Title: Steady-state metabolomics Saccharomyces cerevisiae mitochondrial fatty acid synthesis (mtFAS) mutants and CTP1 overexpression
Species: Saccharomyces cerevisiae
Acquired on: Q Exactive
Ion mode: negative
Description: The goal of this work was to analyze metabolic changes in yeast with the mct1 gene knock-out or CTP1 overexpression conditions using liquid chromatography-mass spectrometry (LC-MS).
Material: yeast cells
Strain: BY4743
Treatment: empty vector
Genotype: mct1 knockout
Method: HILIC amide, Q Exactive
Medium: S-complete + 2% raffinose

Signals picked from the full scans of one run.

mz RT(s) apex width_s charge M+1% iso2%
457.053 760 2.8e6 5 - - -
469.167 761 1.0e7 6 1 26 -
297.107 761 2.4e6 5 - - -
590.111 761 2.3e6 5 1 27 -
452.141 761 2.3e6 4 - - -
112.013 761 4.0e6 7 - - -
472.157 762 4.0e6 5 - - -
568.119 762 2.9e6 5 1 21 -
662.102 762 3.5e6 5 - - -
173.009 762 1.0e7 11 - - -
455.152 762 7.3e6 7 1 21 5
129.020 762 5.9e6 7 - - -
448.004 762 3.6e6 6 1 13 -
115.004 762 2.6e6 17 - - -
113.025 763 4.6e6 3 - - -
604.070 764 9.0e6 5 1 19 -
134.048 764 9.0e6 7 - - -
412.146 765 7.1e6 8 1 17 -
127.002 767 2.5e6 9 - - -
378.981 767 1.4e7 5 1 7 3
96.973 767 8.1e6 4 - - -
541.034 767 7.2e6 3 1 15 5
368.059 767 5.1e6 8 - - -
168.991 767 4.6e6 5 - - -
356.990 767 4.3e6 5 - - -
357.000 767 3.5e6 10 - - -
358.948 767 2.3e6 5 1 16 -
428.141 767 5.5e6 9 1 19 -
160.962 767 4.8e6 4 - - -
424.977 767 3.6e6 4 - - -
138.980 767 3.4e6 5 - - -
260.026 767 1.1e7 6 - - -
199.001 767 8.7e6 6 1 5 -
141.017 767 4.9e6 7 1 5 -
220.983 767 3.2e6 4 - - -
281.004 767 3.0e6 4 - - -
484.049 768 3.8e6 4 1 19 -
535.085 768 3.7e6 4 2 38 -
208.535 768 2.4e6 3 2 19 -
382.100 769 3.0e6 3 - - -
112.013 769 2.8e6 2 - - -
462.067 769 1.4e7 5 1 17 4
623.121 769 8.0e6 3 1 23 -
721.098 769 5.4e6 3 1 23 -
101.025 769 4.7e6 1 - - -
785.174 769 2.6e6 2 1 28 -
669.127 769 2.5e6 3 1 25 -
643.117 769 2.5e6 3 1 27 -
683.141 769 2.1e6 2 1 22 -
571.149 769 1.4e7 3 1 21 7
617.154 769 3.2e6 3 - - -
482.614 770 8.8e6 4 2 44 -
631.171 770 6.1e6 4 1 25 -
587.124 770 2.3e6 4 - - -
645.186 770 5.8e6 3 1 31 -
101.025 770 4.9e6 2 - - -
525.143 770 4.3e6 3 1 18 -
84.801 770 3.0e6 4 - - -
765.167 770 2.6e6 3 1 29 -
289.115 770 2.5e6 4 - - -
388.065 770 2.3e6 4 - - -
275.017 770 7.8e6 6 - - -
549.151 770 6.0e6 1 - - -
744.190 771 5.4e6 6 1 50 -
779.186 771 2.2e6 2 - - -
497.103 771 2.2e6 5 - - -
603.089 771 2.1e6 3 - - -
96.960 771 8.2e6 3 - - -
621.097 772 3.6e6 9 1 32 -
689.155 772 2.9e6 3 - - -
650.215 772 3.5e6 9 - - -
402.011 772 2.7e6 2 - - -
112.040 772 2.2e6 3 - - -
734.699 772 2.2e6 4 - - -
113.025 772 3.7e6 8 - - -
120.013 772 9.1e6 4 - - -
554.122 772 6.6e6 7 1 24 -
547.170 772 4.2e6 9 - - -
398.130 772 3.9e6 6 - - -
565.188 773 1.3e7 10 - - -
503.102 773 4.5e6 9 - - -
636.198 773 4.1e6 8 - - -
151.985 773 2.3e6 7 - - -
632.204 773 1.1e7 8 1 26 -
304.061 773 2.7e6 10 - - -
591.179 774 4.6e6 9 - - -
540.142 774 1.1e7 9 - - -
503.113 774 1.0e7 9 - - -
507.170 774 4.4e6 9 - - -
111.929 774 7.4e6 8 - - -
621.188 774 3.4e6 7 - - -
112.040 774 3.0e6 4 - - -
567.161 775 7.6e6 9 - - -
658.231 775 5.4e6 7 - - -
607.183 775 2.5e6 2 - - -
566.192 775 2.4e6 9 - - -
541.135 775 1.6e7 9 1 23 8
1010.340 775 6.1e6 9 - - -
125.792 775 5.1e6 9 - - -
579.178 775 4.3e6 8 - - -
